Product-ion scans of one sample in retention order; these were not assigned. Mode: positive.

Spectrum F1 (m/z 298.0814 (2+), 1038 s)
282.0505, 11;
284.0301, 17;
300.0616, 100

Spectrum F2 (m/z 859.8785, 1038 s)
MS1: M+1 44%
67.8815, 70;
198.0716, 95;
283.8932, 74;
400.4799, 81;
423.9016, 76;
543.4950, 100

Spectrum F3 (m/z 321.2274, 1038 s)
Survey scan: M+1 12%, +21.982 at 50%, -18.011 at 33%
80.9475, 100;
98.9843, 63;
104.9924, 80;
116.8497, 60;
192.8366, 64;
292.3640, 71

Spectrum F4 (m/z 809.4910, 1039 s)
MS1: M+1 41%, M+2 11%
97.1009, 64;
114.9684, 58;
215.8020, 61;
414.8098, 87;
672.2805, 100

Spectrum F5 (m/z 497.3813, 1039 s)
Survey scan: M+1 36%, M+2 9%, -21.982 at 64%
55.0489, 36;
57.0723, 32;
146.8413, 40;
348.8954, 48;
497.3786, 100

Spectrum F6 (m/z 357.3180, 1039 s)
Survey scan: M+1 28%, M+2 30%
61.0105, 9;
77.0051, 20;
79.0208, 6;
93.0368, 6;
95.0157, 100;
105.0366, 7;
117.0727, 6;
209.0772, 6

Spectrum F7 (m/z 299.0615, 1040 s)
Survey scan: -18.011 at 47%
73.0467, 10;
91.0573, 13;
93.0544, 6;
135.0025, 14;
267.0154, 8;
268.9960, 16;
283.0489, 38;
285.0276, 100;
299.0616, 19

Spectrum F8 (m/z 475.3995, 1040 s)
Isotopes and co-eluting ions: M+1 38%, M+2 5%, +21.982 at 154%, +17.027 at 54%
64.9774, 100;
91.9978, 51;
104.1175, 36;
127.0265, 33;
171.0136, 70;
225.8752, 46;
245.2300, 39;
311.6740, 43;
357.1476, 39

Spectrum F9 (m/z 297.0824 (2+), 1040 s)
281.0500, 9;
283.0298, 20;
299.0610, 100

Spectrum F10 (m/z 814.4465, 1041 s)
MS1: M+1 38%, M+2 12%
60.5413, 69;
65.9754, 75;
144.2404, 84;
225.5837, 87;
272.6627, 94;
319.4672, 100;
333.4388, 92;
518.9177, 100

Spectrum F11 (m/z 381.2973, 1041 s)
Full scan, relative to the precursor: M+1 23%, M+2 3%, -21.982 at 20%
105.8534, 28;
230.9824, 31;
371.9290, 31;
381.2945, 100

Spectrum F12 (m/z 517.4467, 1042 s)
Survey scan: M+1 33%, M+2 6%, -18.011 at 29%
76.9011, 83;
276.8070, 83;
332.3676, 95;
394.1172, 92;
484.0408, 100

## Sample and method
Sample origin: Homo sapiens
Mass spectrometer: Thermo Q Exactive Orbitrap
Material: lung cancer cells
Method: reversed phase C18, positive mode
Genotype: wild type
Treatment: 13C3 serine tracer
Strain: A549
Time: 24 hours
Project: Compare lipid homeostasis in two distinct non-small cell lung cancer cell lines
